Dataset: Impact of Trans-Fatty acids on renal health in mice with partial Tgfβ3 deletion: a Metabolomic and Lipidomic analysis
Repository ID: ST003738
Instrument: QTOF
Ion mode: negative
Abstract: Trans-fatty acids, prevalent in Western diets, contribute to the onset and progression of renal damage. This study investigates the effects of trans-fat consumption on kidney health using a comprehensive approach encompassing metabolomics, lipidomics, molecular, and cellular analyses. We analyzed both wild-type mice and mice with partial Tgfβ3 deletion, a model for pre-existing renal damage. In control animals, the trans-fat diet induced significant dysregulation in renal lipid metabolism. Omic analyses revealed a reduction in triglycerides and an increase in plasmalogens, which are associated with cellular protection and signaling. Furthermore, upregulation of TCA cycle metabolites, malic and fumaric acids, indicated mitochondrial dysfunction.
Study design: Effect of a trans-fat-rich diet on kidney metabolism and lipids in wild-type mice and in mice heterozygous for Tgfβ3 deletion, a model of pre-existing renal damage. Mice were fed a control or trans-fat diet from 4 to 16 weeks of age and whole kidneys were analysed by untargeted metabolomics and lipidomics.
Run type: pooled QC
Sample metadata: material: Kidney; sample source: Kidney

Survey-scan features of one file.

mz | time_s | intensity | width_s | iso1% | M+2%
707.594 | 1070 | 3.4e3 | 13 | 42 | -
680.575 | 1070 | 2.7e3 | 12 | - | -
644.599 | 1070 | 1.4e3 | 11 | - | -
772.457 | 1070 | 1.2e3 | 7 | - | -
743.456 | 1070 | 1.0e3 | 8 | - | -
876.623 | 1071 | 2.9e3 | 19 | 53 | 32
753.506 | 1071 | 2.0e3 | 19 | 45 | -
777.511 | 1071 | 1.8e3 | 15 | 53 | -
848.509 | 1071 | 1.5e3 | 13 | - | -
808.460 | 1071 | 1.0e3 | 14 | - | -
689.535 | 1072 | 2.0e3 | 12 | 50 | -
772.540 | 1072 | 1.6e3 | 20 | - | -
129.936 | 1072 | 1.3e3 | 112 | - | -
838.480 | 1072 | 1.1e3 | 12 | - | -
777.552 | 1072 | 1.1e3 | 14 | - | -
161.894 | 1072 | 1.0e3 | 30 | - | -
128.932 | 1072 | 1.0e3 | 5 | - | -
679.507 | 1073 | 1.2e3 | 11 | - | -
832.463 | 1073 | 1.1e3 | 17 | - | -
442.973 | 1073 | 1.1e3 | 73 | - | -
822.434 | 1073 | 1.1e3 | 12 | - | -
911.647 | 1073 | 1.0e3 | 35 | - | -
94.981 | 1074 | 1.3e3 | 115 | - | -
299.028 | 1075 | 1.1e3 | 29 | - | -
792.610 | 1076 | 3.7e3 | 48 | 44 | -
94.995 | 1076 | 1.0e3 | 53 | - | -
780.584 | 1077 | 1.9e3 | 50 | 47 | -
1054.148 | 1077 | 1.5e3 | 173 | 44 | -
968.635 | 1077 | 1.5e3 | 23 | - | -
341.109 | 1077 | 1.1e3 | 184 | - | -
710.629 | 1078 | 2.6e3 | 13 | 46 | -
867.630 | 1079 | 1.4e3 | 75 | - | -
901.652 | 1080 | 1.6e3 | 25 | - | -
863.685 | 1080 | 1.5e3 | 33 | - | -
842.668 | 1080 | 1.4e3 | 12 | - | -
1070.701 | 1081 | 1.6e3 | 17 | 56 | -
874.698 | 1082 | 3.5e3 | 13 | - | -
977.588 | 1082 | 2.3e3 | 27 | - | -
837.567 | 1082 | 1.2e3 | 42 | - | -
961.615 | 1082 | 1.0e3 | 17 | - | -
967.633 | 1083 | 2.9e3 | 23 | - | -
802.571 | 1083 | 2.7e3 | 21 | 64 | -
821.629 | 1083 | 1.5e3 | 24 | - | -
962.605 | 1083 | 1.5e3 | 33 | - | -
99.945 | 1083 | 1.2e3 | 26 | - | -
754.574 | 1084 | 1.9e3 | 28 | - | -
1043.121 | 1084 | 1.4e3 | 190 | - | -
98.938 | 1084 | 1.2e3 | 40 | - | -
884.628 | 1084 | 1.2e3 | 90 | - | -
226.966 | 1084 | 1.0e3 | 51 | - | -
976.585 | 1085 | 2.7e3 | 23 | - | -
772.583 | 1085 | 1.4e3 | 29 | 72 | -
978.589 | 1085 | 1.4e3 | 24 | 93 | -
1035.617 | 1085 | 1.2e3 | 24 | - | -
963.607 | 1086 | 1.1e3 | 24 | - | -
198.892 | 1087 | 1.0e3 | 24 | - | -
771.638 | 1088 | 2.2e3 | 26 | 48 | -
430.008 | 1088 | 1.2e3 | 111 | - | -
755.578 | 1089 | 1.0e3 | 23 | - | -
999.571 | 1089 | 1.0e3 | 20 | - | -
136.863 | 1089 | 9.8e2 | 11 | - | -
1024.170 | 1091 | 1.3e3 | 215 | - | -
114.949 | 1091 | 1.2e3 | 99 | - | -
168.990 | 1092 | 1.1e3 | 59 | - | -
166.994 | 1093 | 1.1e3 | 43 | - | -
974.619 | 1095 | 2.1e3 | 19 | - | -
872.683 | 1095 | 2.0e3 | 12 | 64 | -
311.962 | 1095 | 1.3e3 | 234 | - | -
776.429 | 1097 | 2.4e3 | 13 | 48 | 50
826.678 | 1097 | 1.1e3 | 11 | - | -
766.400 | 1098 | 1.6e3 | 13 | 47 | 82
330.953 | 1098 | 1.2e3 | 16 | - | -
975.621 | 1098 | 1.2e3 | 20 | - | -
164.895 | 1098 | 1.1e3 | 88 | - | -
258.915 | 1099 | 1.1e3 | 46 | - | -
777.521 | 1100 | 2.1e3 | 12 | - | -
807.520 | 1102 | 2.7e3 | 11 | - | -
781.522 | 1102 | 1.6e3 | 14 | - | -
129.936 | 1103 | 1.1e3 | 26 | - | -
94.995 | 1103 | 1.1e3 | 30 | - | -
822.494 | 1104 | 1.3e3 | 12 | - | -
698.630 | 1104 | 1.3e3 | 11 | - | -
816.416 | 1105 | 3.2e3 | 14 | 49 | 75
966.102 | 1105 | 1.6e3 | 12 | - | -
782.518 | 1105 | 1.0e3 | 12 | - | -
836.474 | 1106 | 3.1e3 | 13 | 59 | -
683.594 | 1107 | 2.7e3 | 10 | 48 | -
620.599 | 1107 | 1.3e3 | 10 | - | -
750.542 | 1107 | 1.2e3 | 14 | 73 | -
745.956 | 1107 | 1.1e3 | 42 | - | -
202.930 | 1107 | 1.0e3 | 62 | - | -
833.510 | 1107 | 1.0e3 | 10 | - | -
656.575 | 1108 | 2.2e3 | 10 | 36 | 40
1041.125 | 1108 | 1.8e3 | 153 | - | -
734.590 | 1108 | 1.2e3 | 7 | - | -
745.465 | 1108 | 1.2e3 | 7 | - | -
748.540 | 1108 | 1.1e3 | 12 | - | -
188.947 | 1108 | 1.0e3 | 6 | - | -
188.933 | 1108 | 9.9e2 | 9 | - | -
221.975 | 1109 | 1.6e3 | 12 | - | -
